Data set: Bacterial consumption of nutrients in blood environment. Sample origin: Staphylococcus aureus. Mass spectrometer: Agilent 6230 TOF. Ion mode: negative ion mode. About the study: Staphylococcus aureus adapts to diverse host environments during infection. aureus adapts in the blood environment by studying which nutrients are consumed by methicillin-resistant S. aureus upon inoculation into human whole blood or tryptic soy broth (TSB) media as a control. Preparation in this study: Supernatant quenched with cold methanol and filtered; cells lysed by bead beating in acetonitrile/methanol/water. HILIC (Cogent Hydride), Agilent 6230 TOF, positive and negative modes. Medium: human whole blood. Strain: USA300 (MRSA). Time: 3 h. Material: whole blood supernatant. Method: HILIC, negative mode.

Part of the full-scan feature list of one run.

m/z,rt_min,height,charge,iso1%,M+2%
442.089,1.96,2.2e4,-,-,-
384.082,1.96,1.9e4,-,-,-
178.882,1.96,1.4e4,-,-,-
398.113,1.96,1.4e4,-,-,-
478.228,1.96,9.4e3,-,-,-
530.236,1.96,8.3e3,-,-,-
486.047,1.96,7.8e3,-,-,-
354.886,1.97,3.5e4,-,-,-
414.852,1.97,3.5e4,-,-,-
526.832,1.97,3.2e4,-,-,-
238.918,1.97,3.2e4,-,-,-
488.876,1.97,3.0e4,-,-,-
197.893,1.97,2.6e4,-,-,-
416.860,1.97,2.5e4,-,-,-
421.007,1.97,2.3e4,-,-,-
364.945,1.97,2.2e4,-,-,-
316.890,1.97,2.1e4,-,-,-
414.092,1.97,2.0e4,-,-,-
428.857,1.97,1.9e4,-,-,-
246.993,1.97,1.9e4,-,-,-
334.070,1.97,1.5e4,-,-,-
392.903,1.97,1.5e4,-,-,-
350.967,1.97,1.3e4,-,-,-
323.044,1.97,1.3e4,-,-,-
435.165,1.97,1.2e4,-,-,-
335.881,1.97,1.1e4,-,-,-
482.061,1.97,1.1e4,-,-,-
337.053,1.97,1.0e4,-,-,-
652.228,1.97,1.0e4,-,-,-
238.978,1.97,9.5e3,-,-,-
632.787,1.97,9.2e3,-,-,-
434.860,1.97,8.3e3,-,-,-
486.139,1.97,7.2e3,-,-,-
549.109,1.97,6.6e3,-,-,-
178.933,1.97,6.3e3,-,-,-
637.349,1.97,6.3e3,-,-,-
651.366,1.97,6.1e3,-,-,-
284.046,1.97,6.1e3,-,-,-
523.186,1.99,3.3e4,-,-,-
690.214,1.99,3.0e4,-,-,-
174.947,1.99,3.0e4,-,-,-
242.054,1.99,2.7e4,-,-,-
274.918,1.99,2.5e4,-,-,-
396.851,1.99,2.1e4,-,-,-
165.024,1.99,2.0e4,-,-,-
378.854,1.99,2.0e4,-,-,-
728.794,1.99,1.9e4,-,-,-
621.161,1.99,1.8e4,-,-,-
266.972,1.99,1.7e4,-,-,-
88.987,1.99,1.5e4,-,-,-
394.852,1.99,1.5e4,-,-,-
463.229,1.99,1.5e4,-,-,-
469.126,1.99,1.3e4,-,-,-
378.907,1.99,1.3e4,-,-,-
103.003,1.99,1.2e4,-,-,-
353.208,1.99,1.2e4,-,-,-
435.169,1.99,1.2e4,-,-,-
189.023,1.99,1.2e4,-,-,-
166.015,1.99,9.8e3,-,-,-
565.148,1.99,9.8e3,-,-,-
323.164,1.99,9.5e3,-,-,-
908.147,1.99,8.5e3,-,-,-
537.092,1.99,8.1e3,-,-,-
118.997,1.99,7.6e3,-,-,-
624.807,1.99,7.6e3,-,-,-
305.995,1.99,7.5e3,-,-,-
806.432,1.99,6.2e3,-,-,-
254.976,2.01,3.2e4,-,-,-
182.035,2.01,2.1e4,-,-,-
252.991,2.01,1.7e4,-,-,-
471.127,2.01,1.5e4,-,-,-
614.211,2.01,1.5e4,-,-,-
495.188,2.01,1.4e4,-,-,-
298.885,2.01,1.4e4,-,-,-
809.079,2.01,1.1e4,-,-,-
536.010,2.01,1.1e4,-,-,-
504.052,2.01,1.1e4,-,-,-
581.110,2.01,1.1e4,-,-,-
328.183,2.01,1.0e4,-,-,-
80.916,2.01,9.9e3,-,-,-
295.129,2.01,9.1e3,-,-,-
457.114,2.01,8.8e3,-,-,-
457.182,2.01,8.8e3,-,-,-
239.061,2.01,8.8e3,-,-,-
105.019,2.01,8.5e3,-,-,-
431.171,2.01,8.1e3,-,-,-
810.170,2.01,7.6e3,-,-,-
187.941,2.01,6.7e3,-,-,-
461.215,2.02,2.9e4,1,30,-
171.006,2.02,2.5e4,-,-,-
180.033,2.02,2.1e4,-,-,-
503.255,2.02,1.6e4,-,-,-
133.944,2.02,1.2e4,-,-,-
624.202,2.02,9.9e3,-,-,-
711.108,2.02,9.9e3,-,-,-
371.985,2.02,9.6e3,-,-,-
147.025,2.02,9.3e3,-,-,-
221.951,2.02,8.8e3,-,-,-
638.213,2.02,7.1e3,-,-,-
187.009,2.04,3.5e4,-,-,-
473.117,2.04,2.1e4,-,-,-
508.209,2.04,1.9e4,1,51,-
321.022,2.04,1.7e4,-,-,-
917.401,2.04,1.5e4,1,50,-
288.000,2.04,1.5e4,-,-,-
582.183,2.04,1.4e4,-,-,-
365.050,2.04,1.3e4,-,-,-
297.018,2.04,1.1e4,-,-,-
400.077,2.04,9.6e3,-,-,-
216.924,2.04,9.5e3,-,-,-
757.483,2.04,9.4e3,-,-,-
182.998,2.04,8.8e3,-,-,-
744.768,2.04,8.2e3,-,-,-
100.003,2.04,8.2e3,-,-,-
497.168,2.04,7.9e3,-,-,-
394.080,2.04,7.9e3,-,-,-
543.139,2.04,7.6e3,-,-,-
241.008,2.04,7.0e3,-,-,-
565.262,2.04,6.6e3,-,-,-
483.121,2.06,3.2e4,-,-,-
522.226,2.06,2.2e4,-,-,-
819.424,2.06,2.1e4,1,57,-
667.330,2.06,1.4e4,1,51,-
308.016,2.06,1.1e4,-,-,-
695.360,2.06,8.4e3,-,-,-
680.318,2.06,6.2e3,-,-,-
612.289,2.07,1.5e4,-,-,-
536.234,2.07,9.6e3,-,-,-
697.333,2.07,9.6e3,-,-,-
1037.988,2.07,8.7e3,-,-,-
608.835,2.07,8.5e3,-,-,-
747.239,2.07,8.3e3,-,-,-
711.354,2.07,8.2e3,-,-,-
683.330,2.07,7.8e3,-,-,-
455.122,2.07,7.5e3,-,-,-
741.361,2.07,7.2e3,-,-,-
314.904,2.09,3.3e4,-,-,-
609.916,2.09,3.0e4,-,-,-
729.875,2.09,1.5e4,-,-,-
598.277,2.09,1.4e4,-,-,-
626.305,2.09,9.1e3,-,-,-
453.129,2.11,3.7e4,-,-,-
1021.610,2.11,1.1e4,-,-,-
1117.025,2.11,7.7e3,-,-,-
707.894,2.11,6.2e3,-,-,-
596.291,2.12,1.1e4,-,-,-
708.975,2.12,1.0e4,-,-,-
315.996,2.12,9.5e3,-,-,-
589.019,2.12,8.9e3,-,-,-
461.194,2.12,7.0e3,-,-,-
625.892,2.12,7.0e3,-,-,-
413.963,2.14,2.4e4,-,-,-
669.985,2.14,2.1e4,-,-,-
610.995,2.14,1.4e4,-,-,-
631.898,2.14,1.1e4,-,-,-
527.913,2.14,1.0e4,-,-,-
827.852,2.14,9.0e3,-,-,-
513.019,2.14,8.9e3,-,-,-
852.295,2.14,7.4e3,-,-,-
572.006,2.16,1.3e4,-,-,-
292.068,2.16,1.2e4,-,-,-
217.041,2.16,9.4e3,-,-,-
284.988,2.16,7.2e3,-,-,-
873.192,2.16,6.3e3,-,-,-
233.947,2.17,1.9e4,-,-,-
535.221,2.17,1.8e4,-,-,-
256.090,2.17,1.4e4,-,-,-
412.145,2.17,1.4e4,-,-,-
1115.952,2.17,7.3e3,-,-,-
693.252,2.19,3.6e4,1,35,-
630.816,2.19,3.4e4,-,-,-
735.336,2.19,3.1e4,1,44,21
721.322,2.19,2.6e4,1,52,-
749.350,2.19,2.1e4,1,43,-
532.839,2.19,2.1e4,-,-,-
519.204,2.19,1.8e4,-,-,-
507.119,2.19,1.7e4,-,-,-
707.308,2.19,1.3e4,-,-,-
479.192,2.19,1.2e4,-,-,-
279.045,2.19,1.1e4,-,-,-
763.366,2.19,9.6e3,-,-,-
469.117,2.19,8.8e3,-,-,-
523.088,2.19,8.8e3,-,-,-
509.077,2.19,7.9e3,-,-,-
133.926,2.21,2.9e4,-,-,-
521.205,2.21,2.2e4,-,-,-
690.215,2.21,2.0e4,-,-,-
505.244,2.21,1.8e4,-,-,-
215.030,2.21,1.6e4,-,-,-
646.791,2.21,1.3e4,-,-,-
503.168,2.21,1.2e4,-,-,-
278.014,2.21,1.2e4,-,-,-
1011.652,2.21,7.6e3,1,76,-
1025.666,2.21,7.6e3,-,-,-
908.147,2.21,7.5e3,-,-,-
414.873,2.21,7.5e3,-,-,-
400.910,2.21,6.8e3,-,-,-
326.998,2.21,6.3e3,-,-,-
142.927,2.22,3.5e4,-,-,-
523.182,2.22,1.8e4,1,41,-
